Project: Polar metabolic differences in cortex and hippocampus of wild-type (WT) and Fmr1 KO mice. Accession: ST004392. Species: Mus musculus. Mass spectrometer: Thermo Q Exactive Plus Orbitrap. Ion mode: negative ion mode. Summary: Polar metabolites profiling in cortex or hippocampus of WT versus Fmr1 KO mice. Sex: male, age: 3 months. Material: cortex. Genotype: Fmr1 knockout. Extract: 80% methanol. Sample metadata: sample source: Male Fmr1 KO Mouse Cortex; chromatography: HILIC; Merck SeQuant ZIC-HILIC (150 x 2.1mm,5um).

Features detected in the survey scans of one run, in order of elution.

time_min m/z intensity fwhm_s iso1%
12.64 216.089 3.8e4 9 -
12.64 199.133 3.5e4 70 -
12.64 152.046 3.3e4 7 -
12.64 184.062 3.3e4 9 -
12.64 190.073 3.2e4 9 -
12.67 319.064 3.1e5 23 -
12.67 146.045 1.0e5 97 -
12.67 314.190 3.8e4 26 -
12.67 99.007 3.4e4 36 -
12.69 88.039 3.1e5 124 -
12.69 121.028 2.9e5 61 -
12.72 209.009 8.4e4 26 -
12.72 220.146 3.5e4 20 -
12.74 313.186 2.4e5 26 -
12.74 201.077 4.2e4 19 -
12.77 83.024 2.4e5 12 -
12.77 148.051 2.0e5 12 -
12.77 175.024 1.8e5 178 -
12.77 91.029 1.7e5 13 -
12.77 131.035 1.7e5 6 -
12.77 130.040 1.5e5 6 -
12.77 136.051 1.5e5 13 -
12.77 157.051 1.4e5 10 -
12.77 134.035 1.4e5 6 -
12.77 92.024 1.3e5 7 -
12.77 171.067 1.3e5 13 -
12.77 133.051 1.3e5 12 -
12.77 108.019 1.1e5 25 -
12.77 165.018 1.0e5 46 -
12.77 175.062 1.0e5 9 -
12.77 150.066 9.9e4 26 -
12.77 107.024 9.4e4 6 -
12.77 82.040 9.0e4 38 -
12.77 81.044 8.2e4 31 -
12.77 123.055 8.0e4 61 -
12.77 202.073 6.6e4 12 -
12.77 137.035 6.4e4 12 -
12.77 177.077 6.4e4 12 -
12.77 133.040 5.6e4 10 -
12.77 146.071 5.4e4 19 -
12.77 144.056 5.2e4 10 -
12.77 198.078 5.1e4 10 -
12.77 119.024 5.0e4 13 -
12.77 86.023 4.8e4 35 -
12.77 190.073 4.7e4 6 -
12.77 151.050 4.2e4 23 -
12.77 99.019 4.1e4 17 -
12.77 178.061 3.9e4 6 -
12.77 135.055 3.7e4 12 -
12.77 166.061 3.4e4 19 -
12.77 113.034 3.4e4 57 -
12.77 161.082 3.2e4 13 -
12.77 188.057 3.2e4 12 -
12.79 121.040 2.4e5 95 9
12.79 110.035 7.4e4 23 -
12.79 160.051 6.2e4 12 -
12.79 116.024 4.4e4 10 -
12.79 174.066 3.9e4 10 -
12.79 134.071 3.2e4 22 -
12.79 138.030 3.1e4 6 -
12.84 143.107 2.5e5 70 -
12.84 130.086 1.9e5 19 -
12.86 166.053 3.0e5 183 -
12.86 131.035 1.4e5 6 -
12.86 97.039 5.3e4 19 -
12.86 164.046 4.6e4 12 -
12.89 131.081 1.0e5 6 -
12.91 90.970 1.8e5 70 -
12.96 131.035 7.0e4 6 -
12.96 153.066 5.3e4 29 -
13.01 118.040 1.6e5 10 -
13.01 133.040 5.4e4 6 -
13.01 210.078 4.4e4 4 -
13.01 200.093 3.4e4 4 -
13.06 341.192 3.3e4 17 -
13.08 122.035 2.7e5 6 -
13.08 131.035 2.5e5 6 -
13.08 163.062 2.1e5 13 -
13.08 162.066 1.1e5 12 -
13.08 187.062 1.0e5 10 -
13.08 124.050 9.9e4 25 -
13.08 149.046 9.2e4 13 -
13.08 146.035 8.4e4 10 -
13.08 93.008 8.3e4 10 -
13.08 144.056 8.2e4 13 -
13.08 173.046 8.0e4 10 -
13.08 125.034 6.8e4 38 -
13.08 152.046 6.8e4 6 -
13.08 198.078 6.5e4 13 -
13.08 116.024 6.3e4 9 -
13.08 138.066 5.5e4 25 -
13.08 184.062 5.0e4 10 -
13.08 164.046 4.8e4 10 -
13.08 228.089 4.5e4 4 -
13.08 190.073 4.4e4 12 -
13.08 139.050 4.4e4 25 -
13.08 183.067 4.4e4 10 -
13.08 119.060 3.5e4 10 -
13.10 90.970 1.7e5 9 -
13.13 155.946 7.3e4 51 -
13.15 229.062 5.0e4 22 -
13.18 235.079 1.2e5 26 -
13.18 211.060 4.9e4 17 -
13.20 121.040 2.3e5 71 -
13.20 118.040 1.4e5 13 -
13.20 174.101 6.3e4 23 -
13.20 315.045 4.6e4 28 -
13.20 112.039 3.7e4 163 -
13.23 369.198 2.0e5 17 -
13.23 293.063 1.3e5 23 13
13.23 154.061 6.6e4 105 -
13.23 187.062 5.9e4 17 -
13.23 271.081 4.1e4 19 -
13.23 347.216 3.5e4 15 -
13.25 178.059 2.3e5 25 -
13.25 130.086 2.0e5 7 -
13.25 213.084 5.0e4 26 -
13.25 391.180 4.6e4 19 30
13.25 201.077 3.5e4 6 -
13.27 121.028 2.9e5 44 -
13.27 129.091 2.0e5 223 7
13.27 156.077 1.2e5 23 -
13.27 301.051 7.3e4 25 -
13.27 132.085 6.3e4 22 -
13.27 137.060 3.3e4 25 -
13.27 173.117 3.2e4 109 -
13.27 206.163 3.1e4 139 -
13.27 370.202 3.1e4 16 -
13.30 253.077 4.4e4 24 -
13.32 232.924 2.7e5 209 -
13.32 258.157 5.5e4 26 10
13.35 131.035 1.2e5 7 -
13.35 94.992 1.2e5 100 -
13.35 138.066 3.3e4 13 -
13.35 113.034 3.3e4 44 -
13.35 184.062 3.2e4 12 -
13.37 233.924 4.4e4 166 -
13.39 155.946 9.0e4 171 -
13.39 99.019 3.3e4 28 -
13.42 131.035 1.3e5 6 -
13.42 119.024 4.2e4 6 -
13.42 177.077 4.1e4 17 -
13.42 202.073 3.8e4 9 -
13.44 109.039 2.7e5 36 -
13.44 146.071 3.5e4 7 -
13.47 130.086 1.6e5 19 -
13.49 96.976 1.0e5 110 -
13.49 122.032 3.4e4 49 -
13.59 145.051 1.6e5 9 -
13.59 131.035 1.2e5 6 -
13.59 149.046 4.5e4 16 -
13.59 172.062 4.5e4 6 -
13.59 144.056 4.1e4 7 -
13.59 198.078 3.6e4 6 -
13.59 184.062 3.4e4 7 -
13.59 116.024 3.2e4 13 -
13.61 90.970 1.8e5 29 -
13.61 411.090 3.4e4 168 -
13.61 218.910 3.4e4 25 -
13.61 139.006 3.1e4 92 -
13.66 224.915 5.9e4 105 -
13.69 78.958 3.1e5 10 -
13.71 143.107 2.5e5 7 13
13.71 146.035 4.2e4 7 -
13.71 173.046 3.5e4 7 -
13.71 166.061 3.2e4 9 -
13.73 136.051 9.7e4 16 -
13.73 131.035 9.6e4 7 -
13.73 187.119 6.6e4 23 -
13.73 150.066 5.2e4 10 -
13.73 202.073 4.4e4 6 -
13.73 172.062 3.6e4 6 -
13.73 119.024 3.6e4 6 -
13.73 133.040 3.3e4 9 -
13.73 198.078 3.1e4 6 -
13.73 135.055 3.1e4 6 -
13.76 196.928 5.3e4 55 -
13.76 216.089 3.6e4 10 -
13.81 112.936 1.3e5 7 -
13.81 336.899 3.5e4 34 -
13.83 128.034 2.2e5 28 -
13.83 94.992 1.3e5 22 -
13.86 208.934 8.2e4 137 -
13.86 152.926 3.2e4 83 -
13.88 286.912 4.0e4 48 -
13.91 78.958 2.6e5 6 -
13.91 131.035 8.7e4 6 -
13.91 144.056 4.4e4 4 -
13.95 292.892 6.8e4 171 -
13.95 210.931 4.0e4 89 -
13.98 78.958 3.1e5 7 -
14.00 114.932 4.5e4 19 -
14.03 132.056 2.2e5 6 -
14.03 90.970 1.8e5 28 -
14.03 145.051 1.6e5 6 -
14.03 163.062 9.9e4 6 -
14.03 130.040 8.7e4 4 -
14.03 157.051 7.0e4 4 -
14.03 133.051 6.8e4 6 -
14.03 674.719 5.7e4 3 -
14.03 95.024 5.1e4 20 -
14.03 162.066 5.0e4 6 -
14.03 674.662 3.4e4 4 -
14.03 202.073 3.1e4 6 -
14.05 128.034 1.8e5 12 -
14.05 192.919 3.9e4 142 -
14.12 551.950 4.4e4 3 -
14.12 235.953 3.7e4 95 -
14.15 674.884 3.8e4 9 -
14.17 143.107 2.6e5 20 -
14.17 674.718 3.6e4 7 -
14.20 310.902 3.8e4 105 -
14.22 122.966 1.0e5 99 -
14.22 639.364 3.4e4 4 -
14.25 607.195 4.3e4 4 -
14.27 128.034 2.3e5 51 -
14.27 131.034 4.0e4 15 -
14.30 94.992 1.5e5 22 -
14.30 674.606 3.7e4 4 -
14.30 234.921 3.5e4 31 -
14.32 313.931 4.5e4 157 -
14.34 116.927 1.9e5 15 -
14.49 109.040 2.9e5 6 -
14.49 121.028 2.8e5 67 -
14.49 132.056 2.3e5 10 -
14.49 83.024 2.2e5 7 -
14.49 145.051 1.7e5 7 -
14.49 122.035 1.6e5 6 -
14.49 91.029 1.4e5 9 -
14.49 148.051 1.4e5 9 -
14.49 131.035 1.3e5 4 -
14.49 134.035 1.2e5 10 -
14.49 136.051 1.2e5 7 -
14.49 163.062 1.1e5 7 -
14.49 120.056 1.1e5 10 -
14.49 118.040 1.0e5 10 -
14.49 157.051 9.3e4 9 -
14.49 105.045 8.9e4 9 -
14.49 92.024 8.0e4 7 -
14.49 150.066 8.0e4 9 -
14.49 107.043 8.0e4 6 -
14.49 107.024 6.5e4 7 -
14.49 124.050 6.4e4 7 -
14.49 147.067 6.2e4 9 -
14.49 175.062 6.2e4 12 -
14.49 110.035 6.1e4 10 -
14.49 173.046 5.9e4 4 -
14.49 162.066 5.9e4 9 -
14.49 189.077 5.7e4 7 -
14.49 186.078 5.5e4 12 -
14.49 160.051 5.5e4 7 -
14.49 187.062 5.1e4 9 -
14.49 172.062 5.1e4 7 -
14.49 146.035 5.1e4 4 -
14.49 119.024 4.8e4 9 -
14.49 146.071 4.8e4 7 -
14.49 198.078 4.8e4 9 -
14.49 149.046 4.8e4 7 -
14.49 202.073 4.6e4 4 -
14.49 93.008 4.2e4 6 -
14.49 177.077 4.0e4 7 -
14.49 201.077 3.8e4 9 -
14.49 164.046 3.8e4 9 -
14.49 190.073 3.4e4 7 -
14.49 110.024 3.2e4 38 -
14.61 143.107 2.7e5 6 -
14.61 130.086 1.4e5 18 -
14.61 145.051 1.2e5 4 -
14.61 130.040 1.2e5 6 -
14.61 134.035 9.9e4 6 -
14.61 131.035 9.2e4 6 -
14.61 133.051 6.7e4 4 -
14.61 189.077 5.1e4 6 -
14.61 125.034 4.1e4 6 -
14.61 201.077 3.8e4 6 -
14.61 173.046 3.3e4 6 -
14.71 91.029 7.0e4 4 -
14.73 132.056 2.7e5 7 -
14.73 83.024 2.5e5 6 -
14.73 148.051 1.7e5 6 -
14.73 145.051 1.6e5 6 -
14.73 122.035 1.6e5 6 -
14.73 121.051 1.4e5 7 -
14.73 163.062 1.3e5 7 -
14.73 136.051 1.2e5 6 -
14.73 92.024 1.1e5 6 -
14.73 134.035 1.1e5 7 -
14.73 131.035 1.1e5 7 -
14.73 124.050 9.3e4 6 -
14.73 147.067 8.7e4 6 -
14.73 107.024 8.2e4 6 -
14.73 110.035 8.2e4 6 -
14.73 175.062 7.7e4 7 -
14.73 95.024 7.6e4 6 -
14.73 133.051 7.5e4 7 -
14.73 150.066 7.4e4 7 -
14.73 186.078 6.5e4 7 -
14.73 149.046 5.9e4 7 -
14.73 177.077 5.3e4 4 -
14.73 187.062 5.3e4 7 -
14.73 144.056 5.3e4 6 -
14.73 160.051 5.3e4 9 -
14.73 97.039 5.1e4 6 -
14.73 93.008 4.8e4 15 -
14.73 172.062 4.8e4 16 -
14.73 150.030 4.7e4 4 -
14.73 190.073 3.9e4 7 -
14.73 146.035 3.8e4 7 -
14.73 119.024 3.7e4 6 -
14.73 116.024 3.6e4 6 -
14.73 164.046 3.6e4 12 -
14.73 135.030 3.4e4 4 -
14.73 114.018 3.4e4 6 -
14.76 202.073 3.8e4 15 -
14.76 133.040 3.6e4 9 -
14.76 198.078 3.2e4 9 -
14.86 94.992 1.8e5 18 -
14.88 131.035 6.0e4 6 -
14.88 216.089 3.6e4 6 -
14.88 139.050 3.2e4 9 -
14.90 119.024 3.9e4 6 -
14.90 146.071 3.1e4 22 -
15.03 143.107 2.6e5 12 -
15.03 131.035 8.4e4 6 -
15.05 109.039 2.0e5 15 -
15.05 162.959 1.4e5 129 -
15.05 234.932 3.2e4 4 -
15.12 99.019 4.0e4 20 -
15.15 121.028 2.8e5 34 -
15.15 129.091 2.2e5 67 -
15.15 131.035 8.8e4 6 -
15.15 125.035 3.8e4 18 -
15.17 88.039 2.7e5 85 -
15.17 121.040 2.3e5 72 -
15.17 128.034 2.1e5 9 -
15.17 130.086 1.5e5 53 -
15.20 155.107 3.2e4 75 -
15.22 125.899 3.6e4 13 -
15.27 143.107 2.6e5 6 -
15.27 132.056 2.1e5 15 -
15.27 145.051 1.3e5 13 -
15.27 131.035 1.2e5 6 -
15.27 134.035 1.1e5 6 -
15.27 118.040 1.0e5 7 -
15.27 157.051 8.5e4 6 -
15.27 133.051 6.8e4 6 -
15.27 162.066 5.7e4 6 -
15.27 187.062 5.4e4 7 -
15.27 107.024 5.2e4 7 -
15.27 172.062 4.6e4 7 -
15.27 160.051 4.5e4 7 -
15.27 93.008 4.4e4 7 -
15.27 189.077 4.2e4 7 -
15.27 116.024 3.7e4 4 -
15.27 133.040 3.5e4 7 -
15.27 149.046 3.2e4 7 -
15.27 135.055 3.2e4 6 -
15.32 134.046 9.2e4 26 -
15.39 121.028 3.0e5 41 -
15.44 109.040 2.8e5 9 -
15.44 121.040 2.3e5 16 -
15.44 132.056 2.1e5 9 -
15.44 128.034 2.0e5 26 -
15.44 145.051 1.4e5 7 -
15.44 91.029 1.2e5 7 -
15.44 122.035 1.2e5 7 -
15.44 134.035 1.2e5 7 -
15.44 136.051 1.1e5 7 -
15.44 133.051 8.0e4 9 -
15.44 92.024 7.5e4 7 -
15.44 175.062 7.0e4 9 -
15.44 107.024 6.4e4 7 -
15.44 110.035 6.0e4 6 -
15.44 189.077 5.3e4 7 -
15.44 202.073 5.2e4 7 -
15.44 186.078 5.1e4 9 -
15.44 119.024 4.7e4 6 -
15.44 216.089 4.4e4 6 -
15.44 177.077 4.3e4 6 -
15.44 172.062 4.2e4 10 -
15.44 173.046 3.7e4 10 -
15.44 164.046 3.2e4 6 -
15.44 116.024 3.2e4 7 -
15.44 201.077 3.2e4 7 -
15.44 146.071 3.1e4 20 -
15.56 94.992 2.1e5 7 -
15.59 131.035 4.4e4 6 -
15.66 216.089 3.4e4 6 -
15.68 121.040 1.8e5 9 -
15.68 131.035 7.9e4 6 -
15.81 131.035 1.6e5 6 -
15.81 172.062 6.9e4 4 -
15.81 187.062 6.9e4 6 -
15.81 119.024 5.2e4 6 -
15.81 202.073 5.0e4 7 -
15.81 133.040 4.9e4 6 -
15.81 93.008 4.7e4 7 -
15.81 174.066 4.4e4 4 -
15.81 150.030 3.4e4 12 -
15.85 117.927 1.6e5 61 -
